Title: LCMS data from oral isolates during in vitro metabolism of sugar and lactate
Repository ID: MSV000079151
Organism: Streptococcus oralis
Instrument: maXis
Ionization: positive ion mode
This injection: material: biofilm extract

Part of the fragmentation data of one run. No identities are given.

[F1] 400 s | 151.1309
M/Z: 68.0386 75.0220 93.0567 94.0442 105.0692 106.0609 107.0738 109.9639 110.0056 118.0613 119.0734 120.0810 121.0841 122.0958 123.1040 130.0185 130.0639 134.0953 135.1037 136.1072 137.1102 151.1296
int: 2 3 2 2 2 3 6 2 2 3 3 14 2 3 4 2 2 24 100 13 4 18

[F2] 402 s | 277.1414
M/Z: 177.0076 193.0410 195.1094 201.0391 212.9378 221.9203 222.0122 226.9858 230.9583 233.0652 233.9959 237.9918 242.9390 246.0166 251.0681 254.0189 258.1401 261.0871 263.1234 275.0751 275.1774 277.1406
int: 6 8 6 7 5 6 6 7 7 7 6 7 8 7 7 6 6 9 7 7 11 100

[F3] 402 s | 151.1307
M/Z: 91.0555 105.0590 106.0661 111.0078 119.0690 120.0786 121.0841 122.0936 125.0783 132.0039 132.0758 132.8775 134.0960 135.1031 135.8303 136.1064 137.0531 137.1813 139.0642 145.0870 149.1156 151.1288
int: 4 3 4 3 4 11 3 4 4 8 4 3 48 100 2 19 3 2 3 4 4 28

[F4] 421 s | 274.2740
M/Z: 106.0896 122.0827 137.9914 142.9233 148.9553 161.0927 186.9212 194.9371 197.2112 199.0938 199.1528 208.9805 210.9560 212.9494 215.9367 229.0779 230.2421 236.9982 237.9274 252.0941 252.9290 274.2722
int: 9 9 10 10 10 9 7 7 9 10 9 12 9 10 9 11 7 8 10 8 8 100

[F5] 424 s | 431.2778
M/Z: 227.0341 229.9250 245.1059 255.0922 258.1496 258.9593 275.8513 278.9872 284.9894 297.9306 298.8967 306.1521 317.1523 320.9811 357.1011 375.1697 376.8755 376.9180 377.9503 397.6548 408.0486 431.2754
int: 13 12 9 11 10 14 8 14 11 10 11 10 8 8 11 12 11 10 15 13 10 100

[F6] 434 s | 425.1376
M/Z: 134.9989 149.9529 185.0106 193.9436 223.9410 250.8443 270.9318 281.1489 295.0829 302.9638 302.9985 304.9799 335.3440 363.0797 365.1570 369.9761 377.3626 400.9120 401.8890 405.8005 413.2554 425.1359
int: 6 8 9 8 6 10 6 7 6 7 8 7 8 9 7 9 9 7 8 9 8 100

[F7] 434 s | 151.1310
M/Z: 48.9077 87.0219 104.0456 106.0604 107.0903 108.9873 115.0522 117.9316 120.0792 121.0907 122.0937 132.0011 134.0950 134.9411 135.1035 136.1083 137.0625 138.0873 148.1040 148.1233 151.1292
int: 3 2 3 3 2 4 3 3 11 3 3 5 26 2 100 12 2 3 2 2 23

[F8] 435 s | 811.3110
M/Z: 135.0065 184.0697 287.9302 388.2930 388.7009 393.1080 407.2169 409.1595 423.8948 425.1345 426.1378 427.1332 428.1382 430.5258 472.2056 501.4613 529.0022 589.0475 630.3859 718.8143 728.8109 736.8925
int: 4 5 4 4 3 3 4 3 4 100 25 14 4 3 3 4 4 3 4 4 3 3

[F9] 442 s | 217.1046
M/Z: 118.9367 121.9640 125.9837 128.9848 133.9650 135.9719 139.0033 148.0047 160.0109 162.1351 165.0038 174.9869 175.9950 180.0097 186.1276 194.1017 197.1106 202.8520 217.1039
int: 6 11 13 11 10 9 9 7 12 6 9 13 10 11 12 9 11 5 100

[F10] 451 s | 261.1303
M/Z: 100.9887 128.9903 141.8855 149.9432 171.0064 189.0224 191.0306 198.0562 200.9234 202.9569 206.9114 209.0324 220.9195 222.1801 223.0396 229.8860 232.0638 246.1167 246.9573 256.9649 259.0908 261.1290
int: 7 10 9 16 11 18 10 9 12 17 10 11 11 10 12 11 14 9 8 8 12 100

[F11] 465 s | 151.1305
M/Z: 91.0525 94.0655 105.0753 106.0610 107.0677 108.0790 110.0099 117.0580 119.0745 120.0791 121.0839 122.0607 122.0961 132.0004 132.9900 134.0957 134.9481 135.1035 136.1054 137.1056 149.1181 151.1292
int: 3 2 3 4 3 3 2 3 2 18 6 2 6 2 2 47 3 100 22 3 2 19

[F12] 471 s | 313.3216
M/Z: 141.9541 142.1611 149.0573 151.1469 155.1070 158.9250 172.1717 173.1759 176.0239 200.9994 215.9601 227.0941 230.9008 240.1274 243.0941 256.9296 265.2584 272.1353 284.2407 297.1822 297.2749 313.3185
int: 8 12 8 8 12 7 25 10 7 9 7 11 8 14 12 8 10 12 7 7 7 100

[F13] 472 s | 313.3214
M/Z: 110.1059 122.0321 130.1593 142.1564 149.0598 159.0832 172.1697 184.8725 201.1971 202.9341 211.0977 221.1502 225.0802 247.1152 247.2387 257.1115 260.2036 270.7681 289.1574 295.2265 297.1343 313.3199
int: 5 5 5 7 4 5 16 4 4 5 4 5 4 5 4 5 4 4 4 4 5 100

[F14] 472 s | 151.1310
M/Z: 80.9725 106.0650 107.0697 108.0708 110.0036 111.0078 119.0719 120.0802 121.0265 121.0854 121.9903 130.9643 132.0058 134.0957 135.0105 135.1039 136.1076 138.1177 149.0598 151.1299
int: 3 3 3 2 2 2 5 18 3 3 3 3 3 42 3 100 15 3 2 42

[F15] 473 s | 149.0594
M/Z: 91.0537 93.0690 106.0056 107.0697 107.0924 108.0813 118.0636 119.0713 120.0776 121.0296 121.0845 122.0993 124.0155 132.0622 134.0963 135.0499 135.1038 135.9441 136.1065 137.0043 137.0625 138.0920
int: 2 4 3 2 4 4 3 3 11 3 3 2 3 2 38 4 100 2 9 3 2 3

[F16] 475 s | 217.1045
M/Z: 108.1123 119.0344 121.0382 128.9835 136.9297 148.9869 158.9603 185.1189 187.1254 193.0052 200.0104 200.9996 217.1021
int: 10 6 16 16 11 14 13 14 8 11 11 16 100

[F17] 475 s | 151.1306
M/Z: 91.0632 93.0529 106.0640 107.0739 107.0903 108.0802 117.0601 119.0865 120.0805 122.1047 128.9813 132.0024 132.0736 134.0943 134.1217 135.1029 136.1065 137.1138 138.0897 148.0023 148.1082 151.1297
int: 3 2 9 3 3 3 2 3 9 6 4 5 2 37 4 100 16 3 2 3 3 33

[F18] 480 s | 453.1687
M/Z: 175.0300 248.9284 266.8720 294.0992 302.8877 319.8805 321.2595 339.2221 341.2327 351.8481 372.3189 374.0106 379.9731 388.9483 401.1655 411.1826 421.7260 433.9769 445.2308 450.2928 451.3281 453.1681
int: 4 5 5 6 6 6 4 6 5 4 5 6 5 4 4 5 4 6 4 4 4 100

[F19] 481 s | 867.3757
M/Z: 206.9285 243.1408 302.8811 399.8569 437.1964 453.1676 454.1675 455.1691 456.0080 460.0587 468.4377 485.0325 607.9041 620.0601 622.0241 690.3312 728.2739 744.4595 773.3630 775.2017 792.1161 802.3378
int: 4 4 4 5 8 100 21 11 3 5 5 3 5 4 4 6 4 6 3 3 3 3

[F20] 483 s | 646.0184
M/Z: 135.0013 194.9733 256.9585 327.1435 380.1826 390.8307 405.3998 412.0871 415.8408 438.2082 531.0872 539.9946 541.8553 569.0776 579.0148 586.4664 587.8505 593.8976 603.0167 604.2001 605.1446 644.0090
int: 7 10 9 7 9 9 8 8 12 15 8 13 8 10 11 8 11 7 9 11 7 100

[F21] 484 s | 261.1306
M/Z: 101.9450 112.9877 114.9914 134.9421 145.0320 166.0664 172.1117 177.9064 203.1356 204.1438 210.0609 211.0833 215.0282 220.9328 221.8701 231.1793 236.9462 238.9570 247.1137 250.0979 259.1656 261.1295
int: 7 6 8 9 7 9 7 8 6 10 11 12 7 9 6 10 6 8 8 8 14 100

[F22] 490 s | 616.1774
M/Z: 193.0578 304.7819 337.2639 356.8908 383.1570 390.8936 448.2343 485.0983 485.8965 497.1788 498.1509 525.9810 532.2207 555.1537 556.1602 557.1660 558.1658 559.1622 571.1828 596.1843 614.1757 616.1772
int: 14 13 12 13 15 11 11 13 11 10 16 13 14 12 15 87 38 15 12 11 25 100

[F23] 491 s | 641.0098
M/Z: 262.0754 269.1267 309.1247 315.1250 344.1259 354.8109 366.4323 425.0923 434.9311 453.3642 498.4399 531.5139 544.9174 545.4890 557.6085 573.0155 580.0210 597.1274 602.0397 613.4913 615.0056 639.3774
int: 58 58 58 64 63 64 75 58 57 80 64 83 68 72 61 57 70 100 57 63 58 89

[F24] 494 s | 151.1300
M/Z: 73.9332 93.0705 94.0641 104.0111 104.0431 116.0635 118.0641 120.0816 122.0962 129.0152 132.0017 132.0782 134.0951 135.1036 136.1075 148.1091 151.1298
int: 2 2 4 2 2 2 2 18 5 2 2 4 29 100 18 2 16

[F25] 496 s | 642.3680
M/Z: 158.9704 199.0266 219.1217 314.9944 351.1915 394.9730 422.1718 464.8224 465.3202 467.3316 475.9283 516.2858 518.8667 529.7170 544.9315 553.0359 579.9493 580.0403 592.9235 602.0156 622.4414 642.3664
int: 48 38 49 51 49 38 49 38 35 45 35 42 35 35 38 37 34 38 36 37 45 100

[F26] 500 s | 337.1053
M/Z: 97.9932 112.1178 123.1162 151.1397 156.0927 173.1288 183.9753 184.9348 206.9200 217.9448 224.9847 241.0413 248.9096 249.0038 271.0040 277.1886 287.1204 293.9934 294.2084 294.9052 335.2177 337.1032
int: 2 2 2 2 2 2 3 2 2 2 2 2 2 2 2 2 2 2 2 2 11 100

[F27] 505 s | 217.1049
M/Z: 100.9887 113.9650 113.9884 128.9474 133.9604 143.0828 145.9947 153.9345 194.1045 211.0717 217.1017
int: 8 9 10 9 8 8 11 7 5 11 100

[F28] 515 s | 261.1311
M/Z: 97.9677 101.9491 135.0314 136.9345 142.1203 150.8976 163.1454 178.9966 196.0420 197.9359 212.9699 219.0216 222.1801 237.0627 239.2403 240.0259 246.1823 247.0449 257.1341 259.1743 259.2783 261.1301
int: 10 10 9 11 9 8 9 7 8 11 14 9 10 10 10 14 8 11 8 9 11 100

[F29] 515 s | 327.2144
M/Z: 152.9656 160.0714 160.9236 167.1068 184.1672 228.9365 232.9288 238.9633 247.9498 249.8840 260.8848 265.2036 285.2841 285.9212 290.9711 298.9280 300.9064 305.1435 311.1349 325.1381 325.1991 327.2140
int: 17 15 11 14 14 10 14 14 7 9 11 10 10 13 14 9 9 6 7 10 10 100

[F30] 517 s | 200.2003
M/Z: 94.9420 101.9481 115.9688 117.9361 120.9551 128.9464 135.0036 144.0797 149.0988 150.9637 158.9731 159.0783 160.9854 165.0805 172.1300 179.0844 181.9814 186.0951 187.1010 189.0470 198.1095 200.1994
int: 7 7 9 9 7 7 9 6 6 10 11 7 8 7 8 11 8 10 7 7 7 100
